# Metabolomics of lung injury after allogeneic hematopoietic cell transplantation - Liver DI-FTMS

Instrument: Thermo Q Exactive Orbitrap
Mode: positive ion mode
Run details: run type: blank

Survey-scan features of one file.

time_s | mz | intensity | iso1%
68 | 947.911 | 3.8e4 | -
74 | 1076.039 | 5.6e4 | -
84 | 686.668 | 4.8e4 | -
90 | 395.293 | 1.4e5 | -
90 | 365.302 | 6.4e4 | -
90 | 925.330 | 6.0e4 | -
90 | 1167.324 | 5.7e4 | -
90 | 504.461 | 5.2e4 | -
95 | 547.520 | 2.6e5 | -
95 | 1212.391 | 6.6e4 | -
95 | 1129.815 | 4.9e4 | -
95 | 835.237 | 4.8e4 | -
95 | 392.288 | 4.6e4 | -
95 | 730.654 | 4.2e4 | -
95 | 684.445 | 3.8e4 | -
100 | 413.363 | 5.2e4 | -
106 | 611.188 | 4.9e4 | -
106 | 636.496 | 4.6e4 | -
111 | 392.340 | 1.3e5 | -
117 | 539.162 | 5.6e4 | -
117 | 844.586 | 5.6e4 | -
122 | 665.598 | 6.2e4 | -
127 | 786.525 | 5.8e4 | -
133 | 1212.560 | 8.6e4 | -
133 | 1550.002 | 7.9e4 | -
133 | 894.365 | 7.5e4 | -
133 | 1546.050 | 5.4e4 | -
133 | 1429.387 | 4.8e4 | -
138 | 1345.578 | 4.8e4 | -
138 | 283.263 | 4.8e4 | -
144 | 687.659 | 6.1e4 | -
144 | 1565.996 | 5.8e4 | -
144 | 449.349 | 5.7e4 | -
144 | 761.632 | 5.2e4 | -
144 | 1223.705 | 4.9e4 | -
144 | 579.518 | 4.2e4 | -
144 | 265.253 | 4.0e4 | -
149 | 1562.045 | 5.9e4 | -
149 | 1206.707 | 4.9e4 | -
154 | 465.218 | 6.1e4 | -
154 | 465.143 | 4.9e4 | -
160 | 1212.347 | 9.4e4 | -
160 | 810.790 | 5.6e4 | -
160 | 667.614 | 4.6e4 | -
165 | 392.340 | 1.9e5 | -
165 | 365.302 | 6.2e4 | -
165 | 611.188 | 5.6e4 | -
165 | 995.986 | 5.3e4 | -
165 | 561.535 | 4.8e4 | -
165 | 606.546 | 4.5e4 | -
170 | 223.064 | 4.9e4 | -
170 | 1345.076 | 4.7e4 | -
181 | 1212.368 | 9.1e4 | -
181 | 397.230 | 5.3e4 | -
181 | 975.337 | 4.5e4 | -
192 | 720.652 | 7.0e4 | -
192 | 786.525 | 5.1e4 | -
197 | 519.488 | 3.4e5 | -
197 | 1548.999 | 9.5e4 | -
203 | 1212.259 | 9.7e4 | -
203 | 1212.334 | 8.8e4 | -
203 | 1212.246 | 8.6e4 | -
203 | 1058.291 | 5.5e4 | -
203 | 1351.872 | 5.3e4 | -
203 | 392.288 | 5.1e4 | -
203 | 835.237 | 4.9e4 | -
203 | 1212.315 | 4.7e4 | -
208 | 365.302 | 6.4e4 | -
208 | 561.535 | 5.3e4 | -
208 | 1018.786 | 5.1e4 | -
208 | 1429.386 | 4.9e4 | -
208 | 1355.366 | 4.8e4 | -
208 | 965.308 | 4.5e4 | -
214 | 1212.206 | 1.1e5 | -
214 | 1212.226 | 1.1e5 | -
214 | 413.363 | 6.3e4 | -
214 | 274.274 | 5.1e4 | -
214 | 1112.629 | 5.0e4 | -
214 | 1241.342 | 4.4e4 | -
219 | 769.608 | 1.5e5 | -
219 | 947.911 | 4.3e4 | -
224 | 637.624 | 5.5e4 | -
235 | 909.331 | 9.1e4 | -
235 | 700.607 | 7.5e4 | -
235 | 667.614 | 5.7e4 | -
235 | 1212.168 | 5.5e4 | -
235 | 1223.706 | 5.2e4 | -
240 | 519.488 | 3.8e5 | -
240 | 547.520 | 2.6e5 | -
240 | 474.291 | 6.8e4 | -
240 | 732.744 | 5.4e4 | -
240 | 410.472 | 5.2e4 | -
240 | 827.825 | 5.2e4 | -
240 | 1068.603 | 5.1e4 | -
240 | 605.357 | 5.1e4 | -
240 | 704.657 | 4.8e4 | -
246 | 925.328 | 1.4e5 | -
246 | 284.331 | 1.0e5 | -
246 | 388.394 | 9.4e4 | -
251 | 300.202 | 8.7e5 | -
251 | 327.201 | 3.8e5 | 18
251 | 395.293 | 1.4e5 | -
251 | 931.429 | 8.1e4 | -
251 | 415.254 | 7.7e4 | -
251 | 1132.310 | 7.4e4 | -
251 | 202.180 | 6.8e4 | -
251 | 753.624 | 6.5e4 | -
251 | 720.652 | 6.0e4 | -
251 | 204.093 | 5.1e4 | -
257 | 687.659 | 4.6e4 | -
262 | 365.303 | 6.2e4 | -
262 | 962.452 | 5.3e4 | -
262 | 539.162 | 4.7e4 | -
267 | 283.175 | 2.1e5 | -
267 | 674.620 | 6.1e4 | -
267 | 902.909 | 6.0e4 | -
273 | 756.624 | 2.1e5 | -
273 | 301.205 | 1.0e5 | -
273 | 1212.450 | 8.6e4 | -
273 | 302.269 | 7.1e4 | -
273 | 1206.707 | 6.2e4 | -
273 | 366.373 | 5.9e4 | -
273 | 265.253 | 5.0e4 | -
278 | 1212.678 | 1.0e5 | -
278 | 204.084 | 5.6e4 | -
278 | 476.395 | 5.2e4 | -
283 | 344.228 | 1.1e6 | 14
283 | 173.449 | 1.7e5 | -
283 | 294.240 | 6.3e4 | -
283 | 584.473 | 5.7e4 | -
283 | 238.144 | 5.0e4 | -
283 | 227.237 | 4.8e4 | -
289 | 548.504 | 2.5e5 | 43
289 | 371.228 | 2.3e5 | -
289 | 433.284 | 1.8e5 | -
289 | 1057.916 | 5.4e4 | -
294 | 195.123 | 2.9e5 | -
294 | 516.302 | 2.2e5 | 26
294 | 477.310 | 1.8e5 | -
294 | 384.223 | 8.2e4 | -
300 | 907.329 | 1.5e6 | -
300 | 388.254 | 1.3e6 | 16
300 | 923.324 | 1.3e6 | 58
300 | 696.607 | 5.8e5 | 51
300 | 369.162 | 4.5e5 | -
300 | 850.728 | 3.4e5 | 46
300 | 547.520 | 2.7e5 | -
300 | 891.334 | 2.5e5 | -
300 | 404.329 | 2.5e5 | -
300 | 472.275 | 2.3e5 | -
300 | 336.326 | 2.2e5 | -
300 | 909.336 | 2.1e5 | -
300 | 376.298 | 2.0e5 | -
300 | 606.546 | 1.6e5 | -
300 | 626.514 | 1.5e5 | 42
300 | 284.295 | 1.5e5 | -
300 | 428.249 | 1.4e5 | -
300 | 280.263 | 1.3e5 | -
300 | 585.428 | 1.3e5 | -
300 | 565.502 | 1.2e5 | -
300 | 580.494 | 9.4e4 | -
300 | 491.410 | 9.1e4 | -
300 | 390.313 | 7.8e4 | -
300 | 686.200 | 7.5e4 | -
300 | 565.362 | 7.3e4 | -
300 | 960.464 | 7.3e4 | -
300 | 924.341 | 7.0e4 | -
300 | 599.444 | 7.0e4 | -
300 | 561.331 | 7.0e4 | -
300 | 1084.598 | 6.7e4 | -
300 | 533.502 | 5.9e4 | -
300 | 386.238 | 5.9e4 | -
300 | 652.500 | 5.9e4 | -
300 | 995.986 | 5.4e4 | -
300 | 240.152 | 4.6e4 | -
305 | 756.624 | 1.8e5 | -
305 | 732.744 | 5.6e4 | -
305 | 522.452 | 5.3e4 | -
310 | 872.392 | 8.5e4 | -
310 | 406.326 | 6.9e4 | -
310 | 348.266 | 6.5e4 | -
310 | 446.123 | 5.5e4 | -
316 | 432.360 | 1.2e5 | -
316 | 791.569 | 7.7e4 | -
316 | 570.457 | 7.0e4 | -
316 | 756.560 | 5.7e4 | -
316 | 426.311 | 5.5e4 | -
321 | 533.456 | 1.0e5 | -
321 | 918.397 | 5.5e4 | -
321 | 298.274 | 4.7e4 | -
327 | 579.518 | 1.7e5 | -
327 | 786.525 | 5.9e4 | -
327 | 906.407 | 5.8e4 | -
332 | 283.263 | 5.3e4 | -
332 | 204.093 | 4.8e4 | -
332 | 337.329 | 4.5e4 | -
337 | 519.488 | 2.9e5 | -
337 | 910.332 | 5.1e4 | -
343 | 923.337 | 9.6e4 | -
343 | 698.614 | 6.0e4 | -
343 | 641.204 | 4.9e4 | -
343 | 228.232 | 4.7e4 | -
353 | 598.444 | 8.1e4 | -
353 | 406.857 | 6.5e4 | -
353 | 909.255 | 6.4e4 | -
353 | 674.620 | 6.3e4 | -
353 | 365.302 | 5.5e4 | -
353 | 637.624 | 5.2e4 | -
359 | 926.325 | 4.3e4 | -
364 | 1334.325 | 6.6e4 | -
364 | 217.159 | 5.7e4 | -
364 | 398.340 | 5.4e4 | -
370 | 181.026 | 6.1e4 | -
370 | 687.659 | 4.3e4 | -
380 | 209.052 | 5.9e4 | -
391 | 582.465 | 8.8e4 | -
391 | 608.473 | 7.9e4 | -
391 | 476.395 | 7.0e4 | -
391 | 1057.915 | 6.7e4 | -
391 | 388.342 | 6.6e4 | -
391 | 321.315 | 6.6e4 | -
391 | 432.368 | 6.5e4 | -
391 | 607.549 | 6.1e4 | -
391 | 294.240 | 4.7e4 | -
391 | 704.658 | 4.4e4 | -
391 | 1000.901 | 4.3e4 | -
391 | 562.343 | 4.0e4 | -
397 | 530.465 | 5.9e5 | 18
397 | 282.279 | 3.2e5 | 17
397 | 593.489 | 1.8e5 | 36
397 | 531.406 | 1.2e5 | -
397 | 302.269 | 5.7e4 | -
397 | 384.324 | 5.3e4 | -
397 | 898.400 | 5.2e4 | -
397 | 1345.578 | 5.0e4 | -
397 | 449.349 | 5.0e4 | -
397 | 265.253 | 4.9e4 | -
397 | 430.265 | 4.6e4 | -
397 | 298.274 | 4.2e4 | -
402 | 519.488 | 2.6e5 | -
402 | 505.425 | 8.6e4 | -
402 | 410.472 | 5.7e4 | -
402 | 724.604 | 5.1e4 | -
407 | 1212.183 | 8.4e4 | -
407 | 732.744 | 5.5e4 | -
407 | 594.509 | 5.5e4 | -
407 | 202.180 | 4.9e4 | -
407 | 974.452 | 4.4e4 | -
407 | 774.708 | 3.9e4 | -
407 | 227.128 | 3.8e4 | -
423 | 547.519 | 1.6e5 | -
423 | 530.469 | 8.6e4 | -
423 | 665.598 | 5.3e4 | -
429 | 446.123 | 4.5e4 | -
434 | 1211.890 | 9.3e4 | -
434 | 1211.836 | 6.8e4 | -
434 | 1211.819 | 6.5e4 | -
440 | 1211.881 | 1.0e5 | -
440 | 584.473 | 6.5e4 | -
440 | 1211.771 | 5.6e4 | -
440 | 559.472 | 4.8e4 | -
440 | 302.305 | 4.8e4 | -
440 | 1132.310 | 4.6e4 | -
440 | 765.546 | 4.1e4 | -
450 | 1211.867 | 1.1e5 | -
450 | 1211.858 | 7.7e4 | -
456 | 848.607 | 5.0e4 | -
466 | 909.333 | 7.5e4 | -
466 | 237.083 | 5.2e4 | -
477 | 1000.901 | 4.9e4 | -
483 | 756.624 | 1.9e5 | -
483 | 255.268 | 4.3e4 | -
488 | 909.335 | 1.0e5 | -
488 | 533.503 | 5.7e4 | -
488 | 278.211 | 5.1e4 | -
488 | 975.337 | 4.9e4 | -
488 | 1211.633 | 4.9e4 | -
488 | 687.659 | 3.7e4 | -
493 | 909.255 | 6.1e4 | -
493 | 1240.843 | 6.1e4 | -
493 | 1132.310 | 4.9e4 | -
493 | 1564.993 | 4.1e4 | -
499 | 923.337 | 6.2e4 | -
499 | 365.302 | 6.2e4 | -
499 | 605.226 | 4.7e4 | -
499 | 415.254 | 3.9e4 | -
510 | 769.608 | 1.9e5 | -
515 | 519.488 | 3.0e5 | -
515 | 547.520 | 2.3e5 | -
515 | 531.406 | 1.2e5 | -
515 | 700.680 | 6.3e4 | -
515 | 809.787 | 6.1e4 | -
520 | 385.834 | 6.6e4 | -
520 | 686.200 | 5.5e4 | -
520 | 259.282 | 5.1e4 | -
520 | 283.263 | 4.6e4 | -
520 | 561.535 | 4.5e4 | -
526 | 505.473 | 4.7e4 | -
526 | 207.138 | 4.3e4 | -
531 | 531.406 | 1.5e5 | -
531 | 925.330 | 9.3e4 | -
531 | 1576.425 | 5.8e4 | -
531 | 238.144 | 5.1e4 | -
531 | 572.204 | 4.5e4 | -
531 | 984.906 | 4.0e4 | -
536 | 909.334 | 7.5e4 | -
536 | 1345.076 | 7.1e4 | -
536 | 1345.578 | 5.4e4 | -
536 | 328.357 | 5.3e4 | -
563 | 202.180 | 5.6e4 | -
563 | 446.123 | 5.4e4 | -
563 | 188.128 | 4.7e4 | -
569 | 892.370 | 3.8e4 | -
574 | 173.449 | 8.9e4 | -
574 | 1132.310 | 4.5e4 | -
585 | 1211.608 | 6.0e4 | -
590 | 476.395 | 4.2e4 | -
596 | 1055.796 | 4.1e4 | -
601 | 547.520 | 2.4e5 | -
601 | 565.362 | 4.4e4 | -
606 | 1345.578 | 4.1e4 | -
